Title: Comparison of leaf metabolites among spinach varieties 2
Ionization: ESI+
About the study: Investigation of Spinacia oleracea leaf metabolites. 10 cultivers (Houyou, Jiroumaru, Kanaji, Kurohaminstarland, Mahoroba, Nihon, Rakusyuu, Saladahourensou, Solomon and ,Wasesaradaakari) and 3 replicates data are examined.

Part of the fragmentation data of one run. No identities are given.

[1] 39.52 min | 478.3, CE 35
337.3 (999), 460.3 (55)

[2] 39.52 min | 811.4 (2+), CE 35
308.2 (29), 439.2 (16), 456.2 (18), 538.4 (16), 555.5 (14), 657.9 (19), 666.2 (142), 667.0 (33), 671.5 (34), 680.2 (561), 681.0 (135), 722.7 (101), 723.7 (31), 728.0 (50), 729.0 (21), 736.4 (452), 737.0 (999), 738.0 (54), 788.2 (212), 789.1 (56), 792.9 (40), 793.7 (58), 794.5 (36), 802.1 (78), 994.5 (26), 995.6 (31), 1065.5 (72), 1066.5 (69), 1067.6 (12), 1164.5 (133), 1165.5 (148), 1166.6 (53), 1221.6 (39), 1222.6 (68), 1223.6 (22), 1359.7 (12)

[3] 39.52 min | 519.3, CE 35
184.1 (293), 185.1 (59), 501.3 (999)

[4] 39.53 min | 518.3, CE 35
184.1 (369), 500.3 (999)

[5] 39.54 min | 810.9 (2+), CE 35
290.2 (20), 308.3 (52), 421.2 (18), 439.3 (24), 456.2 (24), 538.1 (27), 555.3 (23), 628.9 (23), 666.2 (187), 671.1 (28), 680.1 (901), 681.0 (68), 691.1 (29), 722.6 (226), 723.5 (44), 727.5 (38), 728.2 (47), 736.4 (999), 737.0 (911), 737.8 (22), 788.2 (340), 789.1 (32), 792.8 (125), 793.6 (88), 794.4 (17), 801.7 (77), 994.6 (88), 1065.5 (127), 1066.6 (73), 1137.0 (21), 1164.6 (334), 1165.6 (181), 1166.7 (25), 1221.6 (98), 1222.7 (85), 1358.8 (26)

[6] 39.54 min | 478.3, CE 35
337.3 (999), 460.2 (55)

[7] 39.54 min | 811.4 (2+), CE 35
308.5 (23), 439.3 (14), 456.4 (19), 538.3 (14), 555.3 (16), 665.9 (60), 666.5 (72), 671.4 (24), 680.1 (459), 681.0 (141), 722.5 (56), 723.1 (98), 727.7 (29), 728.6 (30), 736.7 (999), 737.5 (238), 779.7 (15), 780.6 (13), 788.4 (185), 789.1 (47), 793.6 (86), 801.7 (51), 802.6 (23), 994.6 (31), 995.6 (30), 1065.5 (44), 1066.5 (58), 1067.6 (16), 1136.6 (12), 1164.6 (100), 1165.6 (123), 1166.5 (50), 1221.7 (42), 1222.6 (59), 1223.6 (19), 1358.7 (14)

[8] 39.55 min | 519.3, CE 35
184.1 (360), 185.0 (79), 501.3 (999), 501.9 (14)

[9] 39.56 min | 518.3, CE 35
184.1 (435), 258.2 (14), 500.5 (999)

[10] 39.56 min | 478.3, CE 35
337.3 (999), 460.3 (45)

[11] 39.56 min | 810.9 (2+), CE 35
308.4 (35), 421.2 (17), 439.3 (26), 456.2 (17), 538.4 (21), 609.4 (12), 626.4 (14), 657.6 (12), 665.9 (69), 666.5 (46), 671.8 (13), 680.1 (534), 681.0 (54), 722.7 (120), 723.7 (15), 727.7 (40), 736.6 (999), 737.5 (83), 788.1 (209), 789.1 (29), 793.3 (101), 794.0 (34), 801.6 (38), 994.4 (48), 995.5 (30), 1065.4 (79), 1066.6 (48), 1137.5 (12), 1164.5 (186), 1165.5 (85), 1166.6 (18), 1221.5 (82), 1222.5 (34), 1223.8 (12), 1358.3 (13), 1359.2 (13)

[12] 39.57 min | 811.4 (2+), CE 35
308.3 (26), 439.3 (21), 456.3 (17), 538.3 (19), 555.3 (20), 626.3 (10), 665.8 (77), 666.6 (79), 671.0 (11), 680.1 (440), 681.0 (82), 682.2 (11), 722.7 (111), 723.4 (34), 728.1 (44), 736.6 (999), 737.5 (132), 788.1 (203), 789.0 (45), 792.7 (12), 793.5 (100), 794.5 (10), 801.7 (58), 802.7 (12), 994.5 (39), 995.5 (20), 1065.5 (67), 1066.4 (43), 1067.5 (19), 1164.5 (149), 1165.6 (115), 1166.6 (37), 1221.6 (57), 1222.6 (51), 1223.6 (13), 1358.6 (12)

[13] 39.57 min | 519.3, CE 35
184.1 (326), 185.1 (73), 501.4 (999)

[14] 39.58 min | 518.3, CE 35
184.2 (344), 500.3 (999)

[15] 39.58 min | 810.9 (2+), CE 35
290.1 (17), 308.3 (43), 439.2 (35), 456.3 (47), 538.3 (28), 555.4 (16), 626.4 (16), 657.2 (20), 666.1 (240), 667.1 (21), 671.5 (34), 680.1 (894), 681.6 (16), 682.5 (21), 722.6 (236), 723.5 (32), 727.7 (70), 728.5 (25), 736.3 (999), 737.0 (860), 788.1 (341), 789.0 (20), 793.1 (118), 794.1 (56), 801.7 (57), 994.5 (62), 995.5 (34), 1065.5 (124), 1066.5 (57), 1164.5 (281), 1165.5 (163), 1166.7 (40), 1221.5 (125), 1222.6 (81), 1223.6 (28), 1359.6 (26)

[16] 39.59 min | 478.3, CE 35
337.3 (999), 460.2 (47)

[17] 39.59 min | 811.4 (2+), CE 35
308.3 (27), 439.2 (13), 456.3 (18), 538.2 (15), 555.3 (11), 658.4 (11), 666.2 (161), 666.9 (52), 671.9 (11), 680.2 (469), 680.9 (165), 722.8 (89), 723.7 (44), 728.1 (64), 729.2 (12), 736.4 (205), 737.0 (999), 737.9 (39), 780.0 (22), 788.5 (220), 793.7 (78), 794.5 (18), 801.9 (53), 802.6 (25), 994.4 (17), 995.5 (20), 1065.5 (32), 1066.6 (63), 1067.7 (23), 1164.5 (94), 1165.6 (168), 1166.6 (48), 1221.6 (50), 1222.5 (56), 1223.5 (35), 1359.5 (13)

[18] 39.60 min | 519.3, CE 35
184.1 (268), 185.1 (89), 501.4 (999)

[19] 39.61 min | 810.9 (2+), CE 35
308.2 (24), 364.3 (13), 421.3 (18), 439.3 (17), 456.3 (14), 538.2 (16), 555.4 (14), 657.3 (14), 657.9 (15), 666.1 (120), 667.0 (19), 671.2 (15), 680.1 (464), 681.0 (58), 722.6 (109), 723.4 (16), 727.7 (50), 728.8 (16), 736.6 (999), 737.6 (56), 780.3 (17), 787.9 (107), 788.7 (118), 793.1 (94), 794.0 (23), 801.4 (15), 802.0 (26), 994.5 (44), 995.5 (13), 1065.5 (84), 1066.4 (39), 1164.5 (173), 1165.5 (75), 1166.7 (18), 1221.5 (82), 1222.6 (52)

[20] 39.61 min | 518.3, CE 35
184.2 (384), 258.2 (10), 500.4 (999)

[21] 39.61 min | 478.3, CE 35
337.3 (999), 460.2 (49)

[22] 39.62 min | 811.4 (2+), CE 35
308.3 (16), 439.3 (15), 456.2 (19), 538.2 (16), 539.3 (13), 555.3 (14), 665.8 (52), 666.4 (69), 667.1 (35), 671.5 (16), 680.2 (487), 681.0 (116), 722.8 (117), 723.6 (39), 728.2 (52), 736.8 (999), 737.4 (214), 738.0 (40), 788.3 (152), 789.0 (83), 793.3 (68), 794.1 (62), 801.8 (50), 802.6 (25), 994.5 (20), 995.4 (31), 1065.5 (72), 1066.6 (56), 1067.5 (16), 1164.6 (119), 1165.6 (150), 1166.6 (43), 1221.5 (47), 1222.6 (55), 1223.6 (22), 1359.7 (12)

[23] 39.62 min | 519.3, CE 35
184.1 (321), 185.2 (78), 501.4 (999)

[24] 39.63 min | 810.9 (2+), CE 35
308.2 (32), 439.3 (29), 456.4 (39), 538.3 (26), 555.4 (22), 566.6 (18), 609.2 (21), 626.3 (22), 657.7 (20), 666.2 (213), 667.0 (33), 680.1 (762), 680.9 (63), 681.9 (20), 722.7 (207), 723.5 (49), 727.5 (42), 728.1 (85), 736.3 (999), 737.0 (849), 788.1 (315), 789.1 (52), 792.9 (59), 793.6 (112), 801.8 (59), 994.4 (43), 995.6 (26), 1065.5 (107), 1066.5 (73), 1164.5 (243), 1165.5 (129), 1166.7 (46), 1221.6 (136), 1222.5 (52), 1358.6 (20), 1359.6 (18)

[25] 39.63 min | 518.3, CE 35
184.0 (375), 500.3 (999)

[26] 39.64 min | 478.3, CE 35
337.3 (999), 460.3 (57)

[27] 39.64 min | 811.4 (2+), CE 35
308.2 (33), 456.2 (22), 533.3 (17), 538.4 (18), 665.8 (43), 666.5 (126), 667.5 (13), 671.0 (21), 672.0 (18), 680.2 (449), 681.0 (118), 722.9 (134), 723.5 (32), 727.8 (23), 728.7 (39), 736.8 (999), 737.5 (228), 738.4 (15), 788.3 (170), 788.9 (70), 793.6 (81), 794.6 (35), 802.2 (67), 994.6 (32), 995.5 (21), 996.5 (15), 1065.5 (58), 1066.5 (73), 1067.5 (20), 1137.6 (13), 1164.5 (95), 1165.6 (145), 1166.5 (56), 1221.6 (32), 1222.6 (70), 1223.6 (15)

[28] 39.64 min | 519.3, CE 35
184.0 (273), 185.1 (79), 501.4 (999)

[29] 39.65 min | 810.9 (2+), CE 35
308.3 (24), 421.2 (17), 439.2 (11), 456.2 (18), 538.3 (16), 555.5 (10), 609.4 (14), 626.2 (10), 658.4 (11), 666.1 (110), 667.1 (15), 671.6 (12), 680.1 (448), 681.1 (51), 722.6 (138), 723.5 (14), 727.7 (42), 728.4 (20), 736.6 (999), 737.5 (96), 780.3 (16), 788.1 (172), 789.0 (19), 792.7 (25), 793.7 (57), 801.9 (30), 994.5 (34), 995.5 (13), 1065.5 (77), 1066.5 (42), 1136.5 (12), 1164.6 (195), 1165.6 (87), 1221.6 (54), 1222.6 (34), 1358.7 (15)

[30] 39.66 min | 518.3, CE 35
184.1 (367), 500.4 (999)

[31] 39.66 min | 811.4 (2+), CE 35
308.2 (44), 439.3 (30), 456.2 (22), 555.3 (22), 626.4 (23), 657.3 (20), 666.1 (202), 667.1 (40), 679.8 (331), 680.5 (533), 681.5 (47), 722.7 (217), 723.5 (28), 727.9 (79), 728.9 (23), 736.3 (599), 736.9 (999), 737.5 (290), 788.3 (260), 788.9 (45), 789.6 (20), 793.7 (162), 794.7 (28), 801.7 (104), 802.5 (34), 994.5 (55), 995.5 (40), 1065.5 (101), 1066.5 (80), 1164.5 (216), 1165.6 (184), 1166.6 (68), 1221.5 (65), 1222.6 (88), 1223.7 (32), 1358.5 (28)

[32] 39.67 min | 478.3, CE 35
337.3 (999), 460.3 (44)

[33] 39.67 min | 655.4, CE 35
262.5 (49), 298.3 (315), 379.1 (85), 396.6 (115), 410.1 (143), 540.3 (73), 542.1 (126), 599.6 (215), 605.1 (999), 607.4 (133), 609.3 (209), 623.3 (424), 624.3 (308), 633.4 (358), 637.7 (988)

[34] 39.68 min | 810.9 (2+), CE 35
308.3 (21), 309.4 (14), 439.3 (19), 457.3 (14), 538.4 (14), 609.3 (11), 626.4 (14), 665.9 (51), 666.6 (88), 671.3 (23), 672.0 (14), 680.1 (561), 681.0 (44), 682.4 (12), 722.6 (152), 723.6 (16), 727.8 (49), 728.6 (15), 736.6 (999), 737.4 (153), 788.1 (195), 789.0 (28), 793.2 (84), 793.9 (66), 801.8 (37), 994.4 (70), 995.5 (23), 1065.5 (74), 1066.5 (29), 1164.5 (238), 1165.6 (93), 1166.5 (15), 1221.6 (73), 1222.5 (41), 1223.6 (11), 1358.7 (12)

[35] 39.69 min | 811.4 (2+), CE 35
308.2 (24), 439.3 (16), 456.3 (18), 478.3 (17), 538.3 (12), 555.3 (11), 666.2 (102), 666.9 (33), 680.2 (498), 681.1 (79), 682.3 (11), 722.7 (129), 723.5 (23), 727.7 (29), 728.3 (32), 736.7 (999), 737.5 (181), 788.3 (205), 789.0 (49), 793.2 (66), 794.0 (49), 801.8 (46), 802.5 (29), 994.4 (31), 995.4 (21), 1037.9 (11), 1065.4 (57), 1066.5 (43), 1067.6 (10), 1164.6 (151), 1165.6 (119), 1166.6 (40), 1221.5 (37), 1222.6 (46), 1223.5 (19), 1359.6 (11)

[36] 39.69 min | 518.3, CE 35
184.2 (377), 500.4 (999)

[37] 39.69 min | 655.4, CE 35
222.4 (999), 362.5 (765), 397.2 (972), 442.2 (579), 443.0 (817), 459.4 (984), 484.3 (475), 599.2 (209), 611.4 (335)

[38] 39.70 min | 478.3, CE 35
337.3 (999), 460.2 (61)

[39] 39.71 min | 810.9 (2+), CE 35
308.2 (51), 421.3 (31), 439.2 (32), 456.2 (27), 538.3 (30), 555.5 (24), 609.4 (26), 626.3 (30), 658.1 (24), 665.9 (161), 666.5 (124), 671.5 (26), 680.1 (883), 680.9 (127), 722.5 (204), 727.6 (43), 728.4 (20), 736.4 (999), 737.1 (776), 779.8 (25), 788.1 (332), 789.1 (46), 793.0 (88), 793.6 (88), 801.7 (83), 994.4 (71), 995.4 (27), 1065.5 (122), 1066.5 (61), 1111.6 (21), 1136.7 (29), 1164.5 (304), 1165.6 (150), 1166.5 (42), 1221.5 (128), 1222.6 (82)

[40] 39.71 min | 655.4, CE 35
387.9 (405), 437.2 (117), 540.4 (253), 558.2 (131), 597.4 (79), 609.4 (417), 623.5 (999), 626.9 (92), 636.7 (155), 638.3 (504)
